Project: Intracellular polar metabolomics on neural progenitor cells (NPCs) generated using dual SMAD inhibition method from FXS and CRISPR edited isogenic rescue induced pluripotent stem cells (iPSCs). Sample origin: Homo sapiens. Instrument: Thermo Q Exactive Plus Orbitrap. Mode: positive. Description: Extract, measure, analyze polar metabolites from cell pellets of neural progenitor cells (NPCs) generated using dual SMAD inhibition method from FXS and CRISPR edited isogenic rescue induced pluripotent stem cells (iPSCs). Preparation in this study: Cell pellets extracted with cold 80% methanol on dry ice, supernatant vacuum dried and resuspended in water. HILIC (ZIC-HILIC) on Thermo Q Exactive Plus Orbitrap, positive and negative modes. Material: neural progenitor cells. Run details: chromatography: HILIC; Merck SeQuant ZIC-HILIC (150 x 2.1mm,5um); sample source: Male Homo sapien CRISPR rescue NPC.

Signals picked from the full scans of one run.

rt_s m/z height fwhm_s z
118 755.541 1.2e5 10 -
120 97.065 4.4e5 11 -
120 95.086 3.0e5 9 -
120 269.174 2.4e5 10 -
120 123.117 2.1e5 7 -
120 246.152 2.1e5 6 -
120 378.212 1.9e5 9 -
120 119.086 1.8e5 13 -
120 101.060 1.8e5 6 -
120 318.191 1.8e5 7 -
120 791.623 1.5e5 13 -
121 243.183 7.5e5 9 -
121 209.060 4.0e5 7 -
121 281.102 3.7e5 9 -
121 121.101 2.7e5 9 -
121 113.060 2.7e5 9 -
121 125.096 2.0e5 10 -
121 99.044 1.8e5 9 -
121 115.076 1.8e5 7 -
121 147.065 1.8e5 6 -
121 155.107 1.8e5 6 -
121 227.128 1.6e5 9 -
121 530.288 1.6e5 6 -
121 402.248 1.6e5 6 -
121 213.148 1.3e5 6 -
121 139.112 1.3e5 6 -
123 123.081 7.3e5 10 -
123 316.211 6.8e5 10 -
123 109.101 5.7e5 10 -
123 255.159 5.3e5 7 -
123 118.065 5.0e5 11 -
123 298.186 4.3e5 7 -
123 195.138 3.7e5 9 -
123 403.175 3.6e5 6 -
123 111.081 3.2e5 9 -
123 401.159 2.7e5 9 -
123 448.232 2.7e5 7 -
123 228.196 2.2e5 9 -
124 193.143 8.1e5 10 -
124 328.233 7.6e5 9 -
124 254.159 7.4e5 7 -
124 210.170 6.3e5 7 -
124 331.205 5.8e5 7 -
124 619.376 5.4e5 11 -
124 675.543 3.9e5 10 -
124 205.155 3.5e5 6 -
124 254.196 2.9e5 6 -
125 502.292 8.4e5 10 -
125 241.178 6.7e5 9 -
125 241.164 6.1e5 6 -
125 165.112 4.5e5 9 -
125 720.588 3.6e5 19 1
125 520.509 3.6e5 14 -
127 480.308 8.4e5 10 -
127 456.772 8.0e5 9 -
127 597.364 7.5e5 11 2
127 77.157 6.9e5 17 -
127 82.048 6.7e5 14 -
127 89.060 6.2e5 11 -
127 533.340 5.8e5 16 -
127 77.212 4.7e5 16 -
127 161.128 2.8e5 7 -
128 74.767 8.4e5 7 -
128 84.551 8.2e5 7 -
128 511.327 8.1e5 11 2
128 829.518 5.7e5 9 -
128 526.332 5.3e5 10 -
128 916.057 4.9e5 13 2
128 689.425 4.3e5 10 -
128 524.371 4.1e5 7 -
128 555.353 3.3e5 10 -
128 161.096 2.9e5 11 -
128 469.627 2.6e5 9 -
130 936.564 8.2e5 14 2
130 86.997 7.7e5 7 -
130 751.946 5.5e5 11 -
130 82.160 4.9e5 9 -
130 548.346 4.0e5 9 -
130 960.591 3.9e5 10 -
130 504.319 3.7e5 11 -
130 370.735 3.6e5 13 -
130 845.413 3.1e5 16 -
131 468.959 7.7e5 14 3
131 89.443 6.6e5 9 -
131 74.823 5.5e5 9 -
131 536.995 5.4e5 23 -
131 477.959 4.1e5 17 3
131 94.334 3.2e5 10 -
131 94.279 3.1e5 9 -
131 566.679 2.9e5 10 -
131 570.359 2.7e5 11 -
131 577.366 2.4e5 13 -
132 564.360 8.1e5 11 1
132 551.336 6.5e5 11 3
132 89.387 6.2e5 10 -
132 79.715 5.5e5 16 -
132 499.313 5.4e5 14 -
132 79.602 4.8e5 13 -
132 91.833 4.6e5 11 -
132 482.306 3.9e5 13 -
132 91.889 3.7e5 13 -
132 620.884 3.6e5 11 -
132 87.053 3.5e5 14 -
132 84.494 3.5e5 17 -
132 665.417 2.6e5 9 -
134 377.233 7.6e5 16 2
134 74.711 6.5e5 19 -
134 566.010 5.9e5 13 3
134 72.265 5.6e5 19 -
134 72.377 4.5e5 16 -
134 84.607 4.3e5 14 -
134 392.748 3.5e5 11 -
135 270.191 7.9e5 9 -
135 813.682 7.0e5 30 1
135 522.653 5.7e5 11 -
135 460.293 4.0e5 11 -
135 773.962 3.9e5 13 -
135 300.289 3.6e5 14 -
135 675.083 3.3e5 13 -
135 752.961 2.9e5 11 -
135 599.379 2.7e5 11 -
137 580.686 5.8e5 11 -
137 560.328 5.7e5 11 -
137 514.322 4.4e5 13 -
137 708.758 3.9e5 13 -
137 475.294 3.8e5 13 -
137 516.302 3.1e5 13 -
137 974.573 2.8e5 9 -
137 630.860 2.5e5 9 -
137 697.400 2.3e5 7 -
138 783.144 6.0e5 11 -
138 226.180 3.6e5 9 -
138 704.886 3.0e5 14 -
138 757.361 2.9e5 11 -
138 713.334 2.8e5 17 -
138 841.845 2.1e5 13 3
140 452.277 8.0e5 9 2
140 723.100 5.2e5 10 3
140 510.304 4.7e5 9 -
140 492.969 4.6e5 17 3
140 797.820 4.5e5 11 3
140 781.802 4.3e5 11 3
140 796.478 3.9e5 17 3
140 827.170 3.9e5 10 -
141 182.139 7.6e5 7 -
141 664.395 6.9e5 9 -
141 708.424 6.5e5 19 -
141 509.803 4.2e5 10 -
141 487.788 4.1e5 10 -
141 767.126 3.9e5 7 3
141 327.201 3.7e5 90 -
141 739.788 3.5e5 13 3
141 813.164 3.4e5 13 -
141 693.750 3.3e5 9 3
141 613.358 3.2e5 9 -
141 665.742 2.4e5 7 -
141 701.410 2.3e5 10 -
141 636.377 1.9e5 13 -
142 739.118 6.7e5 11 1
142 695.092 6.3e5 7 -
142 768.469 6.3e5 13 3
142 752.451 6.2e5 17 -
142 812.830 6.1e5 10 -
142 709.768 5.9e5 7 3
142 737.775 5.5e5 13 3
142 724.444 4.8e5 16 3
142 430.264 4.6e5 13 -
142 811.486 4.4e5 13 -
142 752.785 4.1e5 10 3
142 783.813 3.7e5 11 3
142 695.762 3.5e5 9 -
142 679.074 3.0e5 10 3
142 635.372 2.6e5 6 -
142 686.410 2.4e5 11 -
142 142.086 2.1e5 14 -
142 811.820 2.0e5 10 -
142 683.374 1.8e5 13 -
144 300.201 8.1e5 10 -
144 754.129 6.1e5 14 3
144 680.418 3.9e5 7 3
144 548.327 3.1e5 11 -
144 622.364 2.6e5 7 -
144 569.332 2.6e5 6 -
144 592.352 2.4e5 13 -
145 192.159 7.1e5 7 -
145 446.259 6.9e5 7 1
145 490.286 6.7e5 7 -
145 534.312 5.5e5 7 -
145 402.233 5.3e5 7 -
145 460.275 4.6e5 11 -
145 578.338 3.8e5 7 -
145 504.301 3.1e5 11 -
145 731.421 2.7e5 6 -
145 709.406 2.5e5 9 -
145 756.552 1.9e5 13 -
145 200.074 1.8e5 7 -
147 416.248 3.5e5 43 -
147 368.229 2.5e5 9 -
147 771.426 2.0e5 6 -
148 302.305 3.8e5 13 -
148 388.393 1.3e5 11 -
150 237.196 2.0e5 66 -
150 174.149 1.8e5 13 -
150 783.570 1.3e5 20 -
151 119.090 5.6e5 27 -
151 247.166 4.4e5 27 -
151 520.508 2.8e5 26 1
151 212.118 2.3e5 112 -
151 629.314 1.7e5 67 -
151 124.076 8.8e4 24 -
152 186.058 4.1e5 24 -
152 192.138 2.1e5 30 -
152 204.138 1.5e5 11 -
152 122.096 8.2e4 14 -
154 204.069 1.6e5 23 -
154 431.392 1.4e5 30 -
154 809.585 8.0e4 7 -
155 123.085 4.4e5 179 -
155 178.133 1.0e5 23 -
157 161.165 1.9e5 47 -
157 128.118 9.6e4 9 -
157 400.243 8.2e4 19 -
157 151.061 7.2e4 20 -
158 430.389 4.5e5 24 -
158 181.026 4.5e5 10 -
158 386.238 2.1e5 47 -
158 190.053 1.9e5 21 -
158 172.097 1.5e5 23 -
158 281.116 1.3e5 23 -
158 161.096 1.2e5 157 -
160 149.023 2.6e5 185 -
160 798.540 1.0e5 27 -
161 332.351 5.0e5 13 -
161 158.154 2.3e5 137 -
161 138.091 1.7e5 21 -
162 91.052 2.5e5 27 -
162 393.209 1.1e5 62 -
162 332.136 7.3e4 13 -
164 342.212 2.8e5 69 -
164 83.082 2.4e5 24 -
164 451.193 9.5e4 69 -
164 151.086 8.5e4 11 -
164 130.050 7.3e4 13 -
165 402.357 3.0e5 30 1
165 240.268 2.0e5 21 -
165 498.239 1.3e5 27 -
165 195.113 7.7e4 13 -
165 162.058 7.1e4 14 -
167 151.096 7.2e5 19 -
167 168.123 1.1e5 10 -
167 521.336 1.0e5 29 -
167 346.310 8.9e4 14 -
168 100.076 3.3e5 40 -
168 454.213 1.4e5 63 -
168 330.315 1.3e5 26 -
168 313.175 9.0e4 54 -
168 636.379 8.2e4 10 -
168 210.196 7.2e4 10 -
170 332.274 1.3e5 11 -
170 332.392 9.9e4 10 -
170 211.180 9.6e4 49 -
170 127.058 8.5e4 19 -
170 284.331 8.5e4 11 -
170 173.128 8.2e4 14 -
170 752.558 7.6e4 11 -
170 206.138 5.7e4 10 -
171 332.357 2.4e5 21 -
171 585.288 2.1e5 76 -
171 134.095 1.1e5 29 -
171 171.185 1.0e5 36 -
171 417.252 1.0e5 7 -
171 761.391 7.8e4 13 -
172 453.209 6.7e5 72 -
172 91.054 6.0e5 33 1
172 497.235 4.9e5 66 -
172 546.487 9.7e4 76 -
172 132.121 9.3e4 19 -
172 569.256 9.2e4 16 -
172 142.159 8.1e4 110 -
172 177.095 7.7e4 93 -
172 376.357 7.1e4 19 -
172 328.204 6.5e4 16 -
172 152.100 6.2e4 10 -
174 372.222 4.2e5 64 -
174 126.074 1.9e5 41 -
174 437.178 1.5e5 69 -
174 481.204 1.1e5 59 -
174 299.100 9.6e4 20 -
174 416.373 8.6e4 33 -
174 149.128 7.7e4 24 -
174 171.145 6.7e4 34 -
174 189.123 6.4e4 16 -
175 511.214 7.4e4 20 -
175 175.144 6.8e4 19 -
175 125.073 5.3e4 9 -
177 104.118 4.1e5 44 -
177 105.045 1.3e5 175 -
177 79.463 7.6e4 14 -
178 298.097 7.6e5 20 -
178 76.075 1.1e5 46 -
178 341.180 7.8e4 10 -
178 705.589 6.8e4 11 -
180 212.237 1.5e5 26 -
180 178.114 1.3e5 41 -
180 140.070 1.1e5 63 -
181 144.065 3.7e5 46 -
182 203.183 1.4e5 24 -
182 279.159 1.2e5 169 -
182 150.058 6.7e4 17 -
182 142.106 6.3e4 46 -
182 186.076 4.9e4 9 -
184 358.207 2.8e5 79 -
184 318.279 1.8e5 24 -
184 242.284 1.3e5 63 -
184 304.276 1.1e5 21 -
184 208.154 9.3e4 23 -
184 525.230 8.8e4 33 -
184 202.053 8.0e4 14 -
184 114.128 6.6e4 16 -
185 192.069 1.6e5 30 -
185 349.183 1.6e5 76 -
185 371.227 1.4e5 83 -
185 150.128 1.1e5 36 -
185 119.085 9.3e4 19 -
185 302.284 7.5e4 17 -
185 284.331 7.4e4 10 -
185 384.222 7.2e4 11 -
185 118.123 7.0e4 13 -
187 198.124 7.8e4 26 -
187 146.165 6.8e4 11 -
188 355.063 2.9e5 13 -
188 123.050 1.2e5 4 -
188 200.092 9.3e4 83 -
188 250.988 9.1e4 67 -
188 548.327 7.8e4 24 -
188 72.045 7.0e4 23 -
190 80.050 2.3e5 27 -
190 124.052 1.6e5 13 -
190 182.085 8.3e4 23 -
190 270.109 7.9e4 31 -
190 164.082 7.2e4 27 -
191 263.081 8.3e4 96 -
191 341.180 5.6e4 9 -
193 284.170 2.5e5 69 -
193 223.117 1.3e5 53 -
193 235.118 9.1e4 37 -
193 163.112 7.1e4 36 -
193 171.076 6.8e4 42 -
193 215.139 5.7e4 11 -
193 79.022 4.9e4 10 -
194 119.060 9.8e4 13 -
194 186.222 6.7e4 20 -
195 349.125 2.1e5 57 -
195 363.141 1.4e5 72 -
195 407.167 1.3e5 66 -
195 207.017 1.0e5 107 -
195 518.317 9.3e4 16 -
195 333.152 8.4e4 52 -
197 167.093 7.3e5 16 -
197 348.326 3.3e5 26 1
197 541.261 3.0e5 74 -
197 240.152 1.7e5 46 -
197 305.099 1.5e5 67 -
197 322.134 1.3e5 70 -
197 160.076 1.1e5 54 -
197 219.123 9.2e4 83 -
197 368.425 8.9e4 21 -
197 760.962 8.9e4 13 -
197 154.053 8.3e4 17 -
197 696.437 6.9e4 10 -
197 106.053 6.6e4 59 -
197 129.139 4.8e4 13 -
198 328.196 3.9e5 64 -
198 314.180 3.2e5 43 -
198 298.186 2.5e5 77 -
198 393.152 1.9e5 74 -
198 229.118 1.5e5 70 -
198 301.205 1.3e5 74 -
198 498.239 1.0e5 46 -
198 311.170 9.8e4 50 -
198 652.411 8.6e4 14 -
198 342.336 8.2e4 32 -
198 384.222 7.9e4 16 -
198 126.091 6.6e4 26 -
198 411.181 6.4e4 14 -
198 428.249 4.5e4 10 -
200 91.055 7.3e5 42 1
200 178.114 2.5e5 44 -
200 138.066 1.8e5 107 -
200 97.040 1.2e5 16 -
200 170.117 1.0e5 30 -
200 319.136 1.0e5 50 -
200 85.011 8.4e4 17 -
200 119.084 8.3e4 32 -
200 126.077 7.0e4 20 -
200 154.072 6.8e4 14 -
200 202.108 6.1e4 19 -
200 630.618 5.6e4 9 -
200 245.113 5.5e4 7 -
201 116.071 4.2e5 243 -
